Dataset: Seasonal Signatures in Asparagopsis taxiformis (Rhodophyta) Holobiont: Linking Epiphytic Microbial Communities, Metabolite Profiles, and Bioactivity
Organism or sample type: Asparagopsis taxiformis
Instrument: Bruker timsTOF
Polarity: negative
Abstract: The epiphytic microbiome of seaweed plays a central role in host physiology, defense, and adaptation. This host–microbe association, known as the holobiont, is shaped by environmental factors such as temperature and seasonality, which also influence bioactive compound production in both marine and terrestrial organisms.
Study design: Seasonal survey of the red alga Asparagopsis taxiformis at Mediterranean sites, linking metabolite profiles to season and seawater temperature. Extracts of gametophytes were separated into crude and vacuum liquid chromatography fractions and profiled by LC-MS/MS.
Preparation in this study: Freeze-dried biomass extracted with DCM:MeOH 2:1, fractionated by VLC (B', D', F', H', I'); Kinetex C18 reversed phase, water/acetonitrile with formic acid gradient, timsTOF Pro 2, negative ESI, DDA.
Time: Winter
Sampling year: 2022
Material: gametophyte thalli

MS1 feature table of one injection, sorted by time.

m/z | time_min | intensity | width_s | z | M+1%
658.6592 | 6.90 | 2.5e3 | 19 | - | -
650.4968 | 6.90 | 2.4e3 | 7 | - | -
404.7617 | 6.90 | 1.7e3 | 15 | - | -
466.6775 | 6.90 | 1.4e3 | 15 | - | -
402.7475 | 6.93 | 8.7e3 | 9 | - | -
482.7910 | 6.93 | 7.9e3 | 7 | - | -
484.7893 | 6.93 | 7.3e3 | 7 | - | -
320.8235 | 6.93 | 7.0e3 | 9 | - | -
636.6189 | 6.93 | 6.9e3 | 7 | - | -
634.6187 | 6.93 | 6.6e3 | 9 | - | -
772.4353 | 6.93 | 6.2e3 | 9 | - | -
560.6019 | 6.93 | 5.7e3 | 9 | - | -
270.8440 | 6.93 | 5.4e3 | 7 | - | -
720.4555 | 6.93 | 5.3e3 | 7 | - | -
566.5956 | 6.93 | 5.2e3 | 11 | - | -
770.4375 | 6.93 | 4.9e3 | 9 | - | -
774.4351 | 6.93 | 4.9e3 | 7 | - | -
644.5228 | 6.93 | 4.4e3 | 7 | - | -
730.4437 | 6.93 | 4.3e3 | 9 | - | -
322.8217 | 6.93 | 3.6e3 | 12 | - | -
632.6230 | 6.93 | 3.4e3 | 7 | - | -
398.7508 | 6.93 | 3.3e3 | 9 | - | -
740.5163 | 6.93 | 3.2e3 | 17 | - | -
404.7447 | 6.93 | 3.1e3 | 16 | - | -
370.7562 | 6.93 | 2.6e3 | 9 | - | -
742.5185 | 6.93 | 2.6e3 | 11 | - | -
676.5059 | 6.93 | 1.5e3 | 9 | - | -
492.6344 | 6.95 | 7.3e3 | 9 | - | -
601.7872 | 6.95 | 7.0e3 | 7 | - | -
309.1745 | 6.95 | 4.8e3 | 7 | - | -
432.7754 | 6.95 | 4.6e3 | 11 | - | -
498.6280 | 6.95 | 4.1e3 | 7 | - | -
514.7342 | 6.95 | 3.9e3 | 7 | - | -
414.9221 | 6.95 | 2.1e3 | 7 | - | -
568.6703 | 6.95 | 2.0e3 | 7 | - | -
418.9185 | 6.95 | 1.9e3 | 7 | - | -
426.7645 | 6.95 | 1.8e3 | 9 | - | -
660.6569 | 6.95 | 1.8e3 | 31 | - | -
430.7780 | 6.95 | 1.7e3 | 9 | - | -
666.5089 | 6.99 | 8.2e3 | 7 | - | -
624.6559 | 6.99 | 7.8e3 | 8 | - | -
634.5224 | 6.99 | 7.5e3 | 7 | - | -
470.7098 | 6.99 | 7.4e3 | 10 | - | -
664.5103 | 6.99 | 7.2e3 | 7 | - | -
502.5793 | 6.99 | 7.1e3 | 7 | - | -
622.6580 | 6.99 | 7.1e3 | 8 | - | -
504.5773 | 6.99 | 6.7e3 | 7 | - | -
304.8317 | 6.99 | 6.4e3 | 8 | - | -
602.5983 | 6.99 | 6.0e3 | 9 | - | -
668.5074 | 6.99 | 6.0e3 | 7 | - | -
596.6062 | 6.99 | 6.0e3 | 7 | - | -
636.5208 | 6.99 | 6.0e3 | 7 | - | -
426.6658 | 6.99 | 5.8e3 | 10 | - | -
422.6701 | 6.99 | 5.8e3 | 10 | - | -
306.8296 | 6.99 | 5.6e3 | 10 | - | -
632.5253 | 6.99 | 5.5e3 | 7 | - | -
544.7286 | 6.99 | 5.4e3 | 9 | - | -
316.8491 | 6.99 | 5.0e3 | 8 | - | -
332.7415 | 6.99 | 4.8e3 | 8 | - | -
468.7123 | 6.99 | 4.8e3 | 10 | - | -
472.7072 | 6.99 | 4.5e3 | 9 | - | -
305.2161 | 6.99 | 4.5e3 | 9 | - | -
330.7439 | 6.99 | 4.1e3 | 9 | - | -
320.8435 | 6.99 | 4.0e3 | 10 | - | -
620.6600 | 6.99 | 4.0e3 | 6 | - | -
500.5808 | 6.99 | 3.9e3 | 5 | - | -
626.6541 | 6.99 | 3.8e3 | 6 | - | -
506.5749 | 6.99 | 3.7e3 | 7 | - | -
608.6231 | 6.99 | 3.4e3 | 13 | - | -
416.9205 | 6.99 | 3.3e3 | 10 | - | -
618.6093 | 6.99 | 3.3e3 | 7 | - | -
246.8257 | 6.99 | 2.4e3 | 35 | - | -
670.5047 | 6.99 | 2.2e3 | 8 | - | -
296.8234 | 6.99 | 2.1e3 | 12 | - | -
162.9013 | 6.99 | 1.9e3 | 17 | - | -
570.7631 | 6.99 | 1.9e3 | 9 | - | -
380.7163 | 6.99 | 1.8e3 | 10 | - | -
736.5185 | 6.99 | 1.7e3 | 13 | - | -
862.5153 | 6.99 | 1.7e3 | 10 | - | -
566.6726 | 6.99 | 1.7e3 | 14 | - | -
474.6876 | 6.99 | 1.5e3 | 6 | - | -
540.7333 | 7.02 | 5.8e3 | 9 | - | -
560.5861 | 7.02 | 4.9e3 | 7 | - | -
340.9396 | 7.02 | 4.4e3 | 10 | - | -
738.5163 | 7.02 | 2.9e3 | 17 | - | -
550.5650 | 7.02 | 2.8e3 | 12 | - | -
558.5874 | 7.02 | 2.7e3 | 7 | - | -
786.6064 | 7.02 | 1.6e3 | 9 | - | -
704.5081 | 7.02 | 1.5e3 | 8 | - | -
292.8144 | 7.04 | 7.7e3 | 10 | - | -
342.9380 | 7.04 | 7.3e3 | 13 | - | -
782.5586 | 7.04 | 4.9e3 | 8 | - | -
344.9361 | 7.04 | 3.8e3 | 13 | - | -
700.5132 | 7.04 | 3.3e3 | 9 | - | -
532.6928 | 7.04 | 3.0e3 | 13 | - | -
600.5576 | 7.04 | 2.8e3 | 5 | - | -
702.5127 | 7.04 | 2.7e3 | 6 | - | -
784.6059 | 7.04 | 2.6e3 | 10 | - | -
392.8460 | 7.04 | 2.6e3 | 12 | - | -
786.5549 | 7.04 | 2.6e3 | 8 | - | -
658.5906 | 7.04 | 2.5e3 | 9 | - | -
390.8471 | 7.04 | 2.5e3 | 8 | - | -
534.6896 | 7.04 | 2.4e3 | 17 | - | -
660.5879 | 7.04 | 1.7e3 | 6 | - | -
512.8021 | 7.04 | 1.7e3 | 12 | - | -
656.5912 | 7.04 | 1.7e3 | 8 | - | -
720.4848 | 7.06 | 8.2e3 | 8 | - | -
718.4868 | 7.06 | 7.9e3 | 8 | - | -
722.4823 | 7.06 | 7.2e3 | 6 | - | -
388.7491 | 7.06 | 6.7e3 | 12 | - | -
390.7469 | 7.06 | 6.3e3 | 12 | - | -
598.5597 | 7.06 | 4.9e3 | 6 | - | -
784.5563 | 7.06 | 4.7e3 | 10 | - | -
716.4903 | 7.06 | 4.5e3 | 8 | - | -
596.5611 | 7.06 | 4.4e3 | 8 | - | -
361.1874 | 7.06 | 3.8e3 | 7 | - | -
890.3418 | 7.06 | 3.8e3 | 14 | - | -
892.3386 | 7.06 | 3.6e3 | 14 | - | -
758.4145 | 7.06 | 3.3e3 | 12 | - | -
780.5616 | 7.06 | 2.9e3 | 12 | - | -
888.3428 | 7.06 | 2.4e3 | 15 | - | -
894.3380 | 7.06 | 2.3e3 | 17 | - | -
392.7455 | 7.06 | 2.3e3 | 8 | - | -
514.7992 | 7.06 | 2.1e3 | 8 | - | -
714.4920 | 7.06 | 2.0e3 | 7 | - | -
470.6740 | 7.06 | 1.9e3 | 10 | - | -
530.6940 | 7.06 | 1.7e3 | 6 | - | -
782.6073 | 7.06 | 1.6e3 | 8 | - | -
362.7512 | 7.06 | 1.3e3 | 5 | - | -
642.5093 | 7.08 | 6.6e3 | 8 | - | -
640.5112 | 7.08 | 5.2e3 | 6 | - | -
287.2229 | 7.08 | 4.6e3 | 49 | - | -
644.5070 | 7.08 | 4.3e3 | 8 | - | -
294.7627 | 7.08 | 4.2e3 | 10 | - | -
296.7597 | 7.08 | 4.0e3 | 10 | - | -
386.7521 | 7.08 | 2.7e3 | 14 | - | -
478.6604 | 7.08 | 2.0e3 | 5 | - | -
468.6760 | 7.08 | 1.9e3 | 21 | - | -
274.1813 | 7.08 | 1.7e3 | 6 | - | -
198.8400 | 7.08 | 1.5e3 | 6 | - | -
472.6897 | 7.08 | 1.5e3 | 5 | - | -
756.4164 | 7.08 | 1.5e3 | 10 | - | -
804.3584 | 7.10 | 5.0e3 | 7 | - | -
802.3606 | 7.10 | 4.4e3 | 7 | - | -
806.3557 | 7.10 | 4.2e3 | 7 | - | -
512.6663 | 7.10 | 3.6e3 | 5 | - | -
594.5902 | 7.10 | 3.6e3 | 7 | - | -
304.8046 | 7.10 | 3.2e3 | 5 | - | -
298.7573 | 7.10 | 3.1e3 | 24 | - | -
592.5933 | 7.10 | 2.8e3 | 8 | - | -
306.8030 | 7.10 | 2.7e3 | 5 | - | -
800.3628 | 7.10 | 2.5e3 | 5 | - | -
808.3543 | 7.10 | 2.3e3 | 5 | - | -
514.6622 | 7.10 | 2.2e3 | 7 | - | -
687.5467 | 7.10 | 1.6e3 | 5 | - | -
466.6770 | 7.10 | 1.4e3 | 10 | - | -
297.2441 | 7.12 | 8.4e3 | 10 | 1 | 20
844.3540 | 7.12 | 7.5e3 | 8 | - | -
842.3549 | 7.12 | 7.1e3 | 8 | - | -
470.7248 | 7.12 | 6.9e3 | 8 | - | -
348.7546 | 7.12 | 6.9e3 | 8 | - | -
350.7524 | 7.12 | 6.8e3 | 8 | - | -
494.5917 | 7.12 | 3.8e3 | 7 | - | -
672.5185 | 7.12 | 3.3e3 | 6 | - | -
800.4039 | 7.12 | 3.1e3 | 7 | - | -
798.4063 | 7.12 | 3.0e3 | 7 | - | -
492.5942 | 7.12 | 2.9e3 | 7 | - | -
178.8443 | 7.12 | 2.1e3 | 9 | - | -
180.8420 | 7.12 | 2.0e3 | 6 | - | -
808.4631 | 7.12 | 1.8e3 | 6 | - | -
334.7978 | 7.15 | 7.6e3 | 7 | - | -
850.4104 | 7.15 | 7.0e3 | 7 | - | -
848.4123 | 7.15 | 6.9e3 | 7 | - | -
578.5361 | 7.15 | 6.3e3 | 7 | - | -
432.7747 | 7.15 | 6.2e3 | 12 | - | -
846.3510 | 7.15 | 5.8e3 | 6 | - | -
434.7730 | 7.15 | 5.8e3 | 12 | - | -
828.4797 | 7.15 | 5.6e3 | 8 | - | -
336.7952 | 7.15 | 5.2e3 | 5 | - | -
826.4825 | 7.15 | 5.0e3 | 8 | - | -
852.4078 | 7.15 | 4.3e3 | 7 | - | -
648.5766 | 7.15 | 4.0e3 | 5 | - | -
830.4775 | 7.15 | 3.9e3 | 8 | - | -
646.5799 | 7.15 | 3.2e3 | 8 | - | -
824.4824 | 7.15 | 3.2e3 | 7 | - | -
436.7714 | 7.15 | 2.3e3 | 7 | - | -
634.5615 | 7.15 | 2.3e3 | 7 | - | -
298.8210 | 7.15 | 2.0e3 | 11 | - | -
630.5678 | 7.15 | 1.6e3 | 9 | - | -
288.8191 | 7.18 | 8.2e3 | 7 | - | -
716.4286 | 7.18 | 5.6e3 | 7 | - | -
522.5505 | 7.18 | 5.5e3 | 7 | - | -
524.5483 | 7.18 | 4.7e3 | 7 | - | -
760.4130 | 7.18 | 4.0e3 | 15 | - | -
250.7539 | 7.18 | 3.8e3 | 10 | - | -
252.7519 | 7.18 | 3.5e3 | 10 | - | -
762.4138 | 7.18 | 3.3e3 | 14 | - | -
548.6605 | 7.18 | 2.6e3 | 7 | - | -
640.5235 | 7.18 | 2.4e3 | 13 | - | -
628.6447 | 7.18 | 1.8e3 | 11 | - | -
706.5752 | 7.18 | 1.5e3 | 9 | - | -
576.6150 | 7.18 | 1.4e3 | 7 | - | -
293.1786 | 7.21 | 7.3e3 | 9 | - | -
432.7591 | 7.21 | 6.1e3 | 8 | - | -
430.7608 | 7.21 | 5.3e3 | 10 | - | -
608.5880 | 7.21 | 3.3e3 | 11 | - | -
428.7616 | 7.21 | 2.4e3 | 15 | - | -
530.6765 | 7.21 | 1.8e3 | 10 | - | -
374.7522 | 7.24 | 8.2e3 | 7 | - | -
670.5971 | 7.24 | 8.1e3 | 11 | - | -
372.7542 | 7.24 | 8.1e3 | 7 | - | -
352.8496 | 7.24 | 8.0e3 | 8 | - | -
674.5931 | 7.24 | 6.2e3 | 12 | - | -
350.8514 | 7.24 | 4.5e3 | 6 | - | -
668.5989 | 7.24 | 4.5e3 | 12 | - | -
454.6793 | 7.24 | 4.1e3 | 8 | - | -
354.8479 | 7.24 | 4.0e3 | 8 | - | -
610.5867 | 7.24 | 3.7e3 | 11 | - | -
452.6801 | 7.24 | 3.3e3 | 6 | - | -
820.4219 | 7.24 | 3.3e3 | 11 | - | -
754.5167 | 7.24 | 3.3e3 | 12 | - | -
516.6801 | 7.24 | 3.2e3 | 10 | - | -
450.7510 | 7.24 | 3.2e3 | 9 | - | -
574.6594 | 7.24 | 2.9e3 | 11 | - | -
750.5202 | 7.24 | 2.7e3 | 10 | - | -
576.6565 | 7.24 | 2.7e3 | 10 | - | -
588.6131 | 7.24 | 2.4e3 | 8 | - | -
338.8337 | 7.24 | 2.3e3 | 7 | - | -
814.4276 | 7.24 | 1.8e3 | 12 | - | -
318.7414 | 7.24 | 1.8e3 | 29 | - | -
822.4192 | 7.24 | 1.7e3 | 6 | - | -
384.7571 | 7.24 | 1.5e3 | 26 | - | -
726.4912 | 7.24 | 1.4e3 | 10 | - | -
748.5219 | 7.24 | 1.3e3 | 10 | - | -
164.9194 | 7.27 | 4.8e3 | 58 | - | -
343.1916 | 7.27 | 4.8e3 | 6 | - | -
818.4235 | 7.27 | 4.5e3 | 11 | - | -
752.5213 | 7.27 | 4.2e3 | 11 | - | -
340.8316 | 7.27 | 3.5e3 | 11 | - | -
816.4251 | 7.27 | 3.4e3 | 12 | - | -
448.7523 | 7.27 | 3.3e3 | 9 | - | -
688.6531 | 7.27 | 2.8e3 | 8 | - | -
368.8269 | 7.27 | 2.8e3 | 9 | - | -
420.6591 | 7.27 | 2.4e3 | 8 | - | -
606.5917 | 7.27 | 2.1e3 | 11 | - | -
612.5874 | 7.27 | 2.1e3 | 12 | - | -
690.6520 | 7.27 | 2.0e3 | 11 | - | -
756.5149 | 7.27 | 2.0e3 | 16 | - | -
686.6560 | 7.27 | 1.9e3 | 7 | - | -
320.7399 | 7.27 | 1.8e3 | 20 | - | -
342.8286 | 7.27 | 1.8e3 | 7 | - | -
508.6586 | 7.27 | 1.7e3 | 25 | - | -
528.6782 | 7.27 | 1.4e3 | 6 | - | -
676.6513 | 7.27 | 1.3e3 | 26 | - | -
720.5404 | 7.29 | 8.2e3 | 9 | - | -
560.6966 | 7.29 | 8.0e3 | 9 | - | -
796.4693 | 7.29 | 8.0e3 | 10 | - | -
620.6059 | 7.29 | 7.5e3 | 13 | - | -
417.3045 | 7.29 | 6.2e3 | 12 | 1 | 21
562.6946 | 7.29 | 6.1e3 | 9 | - | -
622.6038 | 7.29 | 6.1e3 | 10 | - | -
331.2317 | 7.29 | 6.0e3 | 11 | - | -
794.4698 | 7.29 | 5.6e3 | 12 | - | -
710.5370 | 7.29 | 5.6e3 | 8 | - | -
800.4660 | 7.29 | 5.2e3 | 10 | - | -
558.6989 | 7.29 | 4.9e3 | 9 | - | -
708.5373 | 7.29 | 4.7e3 | 7 | - | -
520.6528 | 7.29 | 3.2e3 | 5 | - | -
564.6921 | 7.29 | 2.8e3 | 6 | - | -
624.6003 | 7.29 | 2.7e3 | 13 | - | -
518.6548 | 7.29 | 2.3e3 | 5 | - | -
792.4742 | 7.29 | 2.1e3 | 7 | - | -
658.5716 | 7.29 | 2.0e3 | 11 | - | -
722.5368 | 7.29 | 1.9e3 | 7 | - | -
802.4662 | 7.29 | 1.8e3 | 6 | - | -
596.6714 | 7.29 | 1.5e3 | 7 | - | -
688.6095 | 7.29 | 1.5e3 | 5 | - | -
674.6511 | 7.29 | 1.4e3 | 5 | - | -
844.4555 | 7.31 | 1.8e3 | 8 | - | -
842.4587 | 7.31 | 1.7e3 | 6 | - | -
598.6687 | 7.31 | 1.6e3 | 24 | - | -
222.9155 | 7.31 | 1.3e3 | 16 | - | -
556.7288 | 7.31 | 1.1e3 | 6 | - | -
228.9321 | 7.33 | 6.4e3 | 104 | - | -
122.9676 | 7.33 | 5.2e3 | 165 | - | -
166.9174 | 7.33 | 4.7e3 | 57 | - | -
640.6231 | 7.33 | 4.1e3 | 17 | - | -
295.2286 | 7.33 | 2.8e3 | 9 | - | -
846.4519 | 7.33 | 1.9e3 | 7 | - | -
556.6979 | 7.33 | 1.5e3 | 6 | - | -
200.8378 | 7.35 | 7.1e3 | 6 | - | -
664.6682 | 7.35 | 6.9e3 | 11 | - | -
732.5580 | 7.35 | 6.8e3 | 11 | - | -
666.6655 | 7.35 | 6.5e3 | 11 | - | -
650.6517 | 7.35 | 6.3e3 | 6 | - | -
734.5567 | 7.35 | 6.3e3 | 11 | - | -
690.5667 | 7.35 | 6.2e3 | 6 | - | -
600.6502 | 7.35 | 5.5e3 | 6 | - | -
682.5749 | 7.35 | 5.5e3 | 6 | - | -
652.6508 | 7.35 | 4.9e3 | 7 | - | -
642.6207 | 7.35 | 4.7e3 | 15 | - | -
484.7252 | 7.35 | 4.5e3 | 6 | - | -
662.6708 | 7.35 | 4.2e3 | 11 | - | -
736.5562 | 7.35 | 3.7e3 | 15 | - | -
730.5601 | 7.35 | 3.6e3 | 11 | - | -
202.8359 | 7.35 | 3.6e3 | 6 | - | -
644.6187 | 7.35 | 3.6e3 | 15 | - | -
668.6628 | 7.35 | 3.2e3 | 13 | - | -
486.7233 | 7.35 | 2.9e3 | 5 | - | -
524.7214 | 7.35 | 2.8e3 | 14 | - | -
648.6538 | 7.35 | 2.6e3 | 11 | - | -
780.5750 | 7.35 | 2.4e3 | 5 | - | -
522.7231 | 7.35 | 2.1e3 | 15 | - | -
542.7314 | 7.35 | 1.7e3 | 10 | - | -
532.7653 | 7.35 | 1.6e3 | 8 | - | -
496.7906 | 7.35 | 1.5e3 | 6 | - | -
540.6785 | 7.35 | 1.4e3 | 7 | - | -
174.8410 | 7.37 | 6.2e3 | 86 | - | -
206.9501 | 7.37 | 4.4e3 | 111 | - | -
198.8401 | 7.37 | 3.9e3 | 6 | - | -
638.6245 | 7.37 | 2.5e3 | 15 | - | -
526.7192 | 7.37 | 2.2e3 | 14 | - | -
530.7669 | 7.37 | 2.1e3 | 6 | - | -
660.6721 | 7.37 | 1.8e3 | 8 | - | -
170.8450 | 7.39 | 7.5e3 | 67 | - | -
701.8033 | 7.39 | 5.1e3 | 6 | - | -
956.2639 | 7.39 | 4.0e3 | 5 | - | -
699.8041 | 7.39 | 3.4e3 | 5 | - | -
703.8006 | 7.39 | 3.3e3 | 5 | - | -
962.2584 | 7.39 | 2.7e3 | 5 | - | -
646.6191 | 7.39 | 1.3e3 | 11 | - | -
372.6728 | 7.39 | 1.3e3 | 10 | - | -
572.7210 | 7.39 | 1.2e3 | 6 | - | -
550.6135 | 7.41 | 6.6e3 | 6 | - | -
548.6157 | 7.41 | 6.4e3 | 8 | - | -
958.2630 | 7.41 | 4.8e3 | 6 | - | -
576.7153 | 7.41 | 4.6e3 | 8 | - | -
960.2616 | 7.41 | 4.5e3 | 5 | - | -
546.6177 | 7.41 | 4.0e3 | 8 | - | -
578.7146 | 7.41 | 3.1e3 | 11 | - | -
552.6119 | 7.41 | 3.1e3 | 8 | - | -
574.7169 | 7.41 | 2.8e3 | 11 | - | -
662.6086 | 7.41 | 1.5e3 | 5 | - | -
738.5621 | 7.41 | 1.5e3 | 16 | - | -
178.8443 | 7.41 | 1.3e3 | 13 | - | -
225.1862 | 7.42 | 5.2e3 | 6 | - | -
610.6179 | 7.42 | 5.1e3 | 8 | - | -
708.5532 | 7.42 | 4.2e3 | 11 | - | -
710.5501 | 7.42 | 3.0e3 | 5 | - | -
482.6739 | 7.42 | 2.3e3 | 7 | - | -
584.6893 | 7.42 | 1.4e3 | 6 | - | -
512.6641 | 7.42 | 1.3e3 | 11 | - | -
217.0033 | 7.42 | 1.3e3 | 20 | - | -
588.5993 | 7.42 | 1.2e3 | 12 | - | -
706.5567 | 7.44 | 5.0e3 | 11 | - | -
704.5585 | 7.44 | 3.8e3 | 15 | - | -
484.6717 | 7.44 | 1.7e3 | 7 | - | -
544.7049 | 7.44 | 1.5e3 | 9 | - | -
540.7510 | 7.44 | 1.4e3 | 5 | - | -
524.6838 | 7.47 | 4.6e3 | 10 | - | -
492.7163 | 7.47 | 4.2e3 | 14 | - | -
428.7442 | 7.47 | 3.4e3 | 8 | - | -
522.6851 | 7.47 | 3.3e3 | 13 | - | -
430.7424 | 7.47 | 3.1e3 | 8 | - | -
526.6825 | 7.47 | 3.0e3 | 10 | - | -
702.5603 | 7.47 | 2.4e3 | 22 | - | -
490.7193 | 7.47 | 2.0e3 | 6 | - | -
548.6832 | 7.47 | 1.8e3 | 12 | - | -
588.6562 | 7.49 | 7.6e3 | 16 | - | -
590.6536 | 7.49 | 6.6e3 | 15 | - | -
554.6785 | 7.49 | 5.5e3 | 19 | - | -
754.5019 | 7.49 | 5.3e3 | 27 | - | -
494.7136 | 7.49 | 4.9e3 | 14 | - | -
550.6812 | 7.49 | 4.9e3 | 24 | - | -
586.6576 | 7.49 | 4.8e3 | 14 | - | -
746.5089 | 7.49 | 4.1e3 | 20 | - | -
646.5756 | 7.49 | 3.4e3 | 19 | - | -
450.7239 | 7.49 | 3.4e3 | 15 | - | -
420.6590 | 7.49 | 2.9e3 | 18 | - | -
448.7262 | 7.49 | 2.8e3 | 13 | - | -
418.6614 | 7.49 | 2.7e3 | 16 | - | -
592.6520 | 7.49 | 2.6e3 | 16 | - | -
496.7107 | 7.49 | 2.5e3 | 16 | - | -
412.3438 | 7.49 | 2.4e3 | 7 | - | -
140.9784 | 7.49 | 2.1e3 | 76 | - | -
508.7305 | 7.49 | 2.1e3 | 19 | - | -
658.5627 | 7.49 | 2.0e3 | 34 | - | -
556.6770 | 7.49 | 1.9e3 | 26 | - | -
452.7213 | 7.49 | 1.5e3 | 6 | - | -
140.9379 | 7.49 | 1.3e3 | 16 | - | -
552.6796 | 7.53 | 7.6e3 | 18 | - | -
790.4597 | 7.53 | 5.9e3 | 12 | - | -
534.6682 | 7.53 | 5.4e3 | 30 | - | -
842.4408 | 7.53 | 4.2e3 | 23 | - | -
558.7444 | 7.53 | 3.8e3 | 11 | - | -
490.6779 | 7.53 | 3.4e3 | 16 | - | -
172.8833 | 7.53 | 3.3e3 | 20 | - | -
382.8785 | 7.53 | 2.7e3 | 8 | - | -
560.7423 | 7.53 | 2.6e3 | 11 | - | -
170.8855 | 7.53 | 2.5e3 | 47 | - | -
